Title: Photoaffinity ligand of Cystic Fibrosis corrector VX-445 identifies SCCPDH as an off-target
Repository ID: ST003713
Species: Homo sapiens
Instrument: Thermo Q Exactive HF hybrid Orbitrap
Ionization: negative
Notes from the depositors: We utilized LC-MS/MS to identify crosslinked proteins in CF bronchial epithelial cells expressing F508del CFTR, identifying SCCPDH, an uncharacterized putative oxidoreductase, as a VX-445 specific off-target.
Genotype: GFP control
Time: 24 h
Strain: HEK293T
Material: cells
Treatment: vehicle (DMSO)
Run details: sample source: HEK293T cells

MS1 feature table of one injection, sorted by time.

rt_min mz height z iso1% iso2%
12.36 216.928 2.6e4 - - -
12.38 107.025 4.8e4 - - -
12.38 158.978 4.0e4 - - -
12.41 89.024 1.9e5 - - -
12.42 107.025 4.5e4 - - -
12.42 78.959 1.6e5 - - -
12.42 146.960 4.7e4 - - -
12.43 146.938 4.7e4 - - -
12.43 107.025 4.6e4 - - -
12.46 132.867 1.0e5 - - -
12.46 90.010 5.5e4 1 6 -
12.47 78.959 1.6e5 - - -
12.49 89.024 2.1e5 - - -
12.49 90.010 5.3e4 - - -
12.49 146.938 4.9e4 - - -
12.50 146.960 4.4e4 - - -
12.52 190.928 6.9e4 - - -
12.55 112.985 2.0e5 - - -
12.56 78.959 1.6e5 - - -
12.56 190.928 7.0e4 - - -
12.56 90.009 4.8e4 - - -
12.56 91.030 3.0e4 - - -
12.57 158.978 3.7e4 - - -
12.58 111.008 2.5e4 - - -
12.60 190.928 7.1e4 - - -
12.61 134.046 7.2e4 - - -
12.65 134.046 6.9e4 - - -
12.65 95.025 3.5e4 - - -
12.66 132.867 1.0e5 - - -
12.67 90.010 5.1e4 - - -
12.68 112.985 2.0e5 - - -
12.68 134.046 7.5e4 - - -
12.69 104.025 4.2e4 - - -
12.69 78.959 1.6e5 - - -
12.70 190.928 7.5e4 - - -
12.71 109.040 3.9e4 - - -
12.72 146.938 5.3e4 - - -
12.72 134.046 6.8e4 - - -
12.74 112.985 2.0e5 - - -
12.74 132.867 9.7e4 - - -
12.77 132.867 1.0e5 - - -
12.78 107.025 5.0e4 - - -
12.78 95.025 3.1e4 - - -
12.79 121.040 2.8e4 - - -
12.80 190.928 8.0e4 - - -
12.82 132.867 1.0e5 - - -
12.82 89.024 2.1e5 - - -
12.82 90.010 5.7e4 - - -
12.82 111.008 2.6e4 - - -
12.83 134.046 7.3e4 - - -
12.88 90.010 5.0e4 - - -
12.90 112.985 2.0e5 - - -
12.90 134.046 6.5e4 - - -
12.90 107.025 4.2e4 - - -
12.92 505.989 4.7e4 - - -
12.92 158.978 3.7e4 - - -
12.93 112.985 2.0e5 - - -
12.93 134.046 8.2e4 - - -
12.93 106.040 6.1e4 - - -
12.93 121.040 3.4e4 - - -
12.93 132.867 1.0e5 - - -
12.93 90.010 6.1e4 - - -
12.93 146.938 5.6e4 - - -
12.95 109.040 3.7e4 - - -
12.96 134.046 7.4e4 - - -
12.98 106.041 7.0e4 1 6 -
12.99 146.938 5.1e4 - - -
12.99 190.928 7.8e4 1 3 -
13.00 112.985 2.0e5 - - -
13.00 132.867 9.7e4 - - -
13.00 107.025 4.9e4 - - -
13.02 190.928 7.0e4 - - -
13.04 109.040 3.9e4 - - -
13.04 190.928 7.5e4 - - -
13.04 604.907 5.5e4 - - -
13.05 107.024 4.5e4 1 9 -
13.05 558.900 2.8e4 - - -
13.07 106.041 6.9e4 1 7 -
13.07 112.985 2.1e5 - - -
13.07 132.867 1.1e5 - - -
13.08 90.010 5.5e4 1 5 -
13.08 134.046 7.4e4 - - -
13.09 91.030 3.2e4 - - -
13.11 89.024 2.0e5 - - -
13.13 78.959 1.5e5 - - -
13.14 132.867 1.1e5 - - -
13.14 116.928 4.7e4 - - -
13.14 104.025 4.6e4 - - -
13.14 95.025 3.3e4 - - -
13.15 190.928 7.3e4 - - -
13.15 134.046 7.3e4 - - -
13.16 112.985 2.0e5 - - -
13.18 106.040 6.7e4 - - -
13.18 134.046 7.5e4 - - -
13.19 576.911 3.8e4 - - -
13.21 112.985 2.0e5 - - -
13.21 190.928 8.0e4 - - -
13.23 89.024 2.1e5 - - -
13.23 132.867 9.9e4 - - -
13.23 134.046 7.2e4 - - -
13.23 112.985 2.0e5 - - -
13.24 134.047 7.1e4 - - -
13.29 78.959 1.4e5 - - -
13.30 106.041 6.1e4 - - -
13.32 107.025 4.9e4 - - -
13.32 91.030 3.0e4 - - -
13.32 146.965 2.5e4 - - -
13.33 116.928 4.4e4 - - -
13.33 104.025 4.3e4 - - -
13.34 132.867 9.7e4 - - -
13.34 194.946 2.4e4 - - -
13.36 78.959 1.4e5 - - -
13.37 90.010 5.4e4 - - -
13.38 89.024 2.1e5 - - -
13.38 132.867 1.1e5 - - -
13.38 134.046 8.0e4 - - -
13.39 190.928 7.5e4 - - -
13.40 112.985 1.9e5 - - -
13.41 134.046 7.3e4 - - -
13.42 106.040 5.8e4 1 7 -
13.43 134.046 7.6e4 - - -
13.44 190.928 6.9e4 - - -
13.45 134.046 8.7e4 - - -
13.45 190.928 7.1e4 - - -
13.45 90.010 5.5e4 - - -
13.45 109.040 3.9e4 - - -
13.45 91.030 3.2e4 - - -
13.45 89.024 2.0e5 - - -
13.48 107.025 5.2e4 - - -
13.48 116.928 4.4e4 - - -
13.50 112.985 2.1e5 - - -
13.51 190.928 7.5e4 - - -
13.53 146.938 5.4e4 - - -
13.53 89.024 2.0e5 - - -
13.53 190.928 7.2e4 - - -
13.53 134.046 7.2e4 - - -
13.55 106.041 6.6e4 1 6 -
13.56 78.959 1.4e5 - - -
13.56 112.985 2.0e5 - - -
13.56 109.040 3.6e4 - - -
13.56 111.008 2.9e4 - - -
13.58 190.928 6.8e4 - - -
13.60 112.985 2.1e5 - - -
13.60 132.867 9.9e4 - - -
13.60 134.046 7.4e4 - - -
13.61 78.959 1.4e5 - - -
13.62 111.008 2.5e4 - - -
13.64 134.046 7.4e4 - - -
13.64 190.928 6.9e4 - - -
13.65 111.008 2.6e4 - - -
13.65 116.928 4.5e4 - - -
13.70 78.959 1.4e5 - - -
13.70 134.046 7.7e4 - - -
13.70 190.928 6.7e4 - - -
13.71 112.985 2.1e5 - - -
13.71 90.010 5.4e4 - - -
13.71 146.960 3.3e4 - - -
13.71 89.024 2.0e5 - - -
13.73 134.046 7.6e4 - - -
13.73 106.040 5.7e4 - - -
13.73 107.024 4.9e4 - - -
13.73 164.956 3.2e4 - - -
13.73 91.030 3.1e4 - - -
13.75 95.025 3.2e4 - - -
13.77 78.959 1.3e5 - - -
13.77 190.928 6.9e4 - - -
13.78 106.040 6.0e4 - - -
13.78 109.040 3.8e4 - - -
13.78 134.046 7.8e4 - - -
13.78 116.928 4.1e4 - - -
13.79 132.867 1.0e5 - - -
13.80 94.005 2.5e4 - - -
13.80 112.985 2.1e5 - - -
13.80 91.030 3.0e4 - - -
13.81 107.025 4.8e4 - - -
13.81 134.046 7.6e4 - - -
13.82 78.959 1.3e5 - - -
13.82 106.040 7.8e4 1 6 -
13.82 109.040 4.0e4 - - -
13.82 90.010 5.6e4 - - -
13.83 78.959 1.3e5 - - -
13.83 116.928 4.4e4 - - -
13.84 112.985 2.0e5 - - -
13.85 89.024 2.1e5 - - -
13.85 104.025 4.3e4 - - -
13.86 190.928 6.6e4 - - -
13.87 132.867 9.2e4 - - -
13.87 116.928 4.2e4 - - -
13.89 90.010 5.6e4 - - -
13.89 121.040 3.5e4 - - -
13.89 112.985 2.0e5 - - -
13.91 134.046 8.4e4 - - -
13.91 107.025 5.3e4 - - -
13.91 116.928 4.1e4 - - -
13.91 89.024 2.0e5 - - -
13.94 132.867 1.0e5 - - -
13.95 106.041 7.1e4 - - -
13.95 109.040 3.9e4 - - -
13.96 190.928 6.8e4 1 4 -
13.96 134.047 7.4e4 - - -
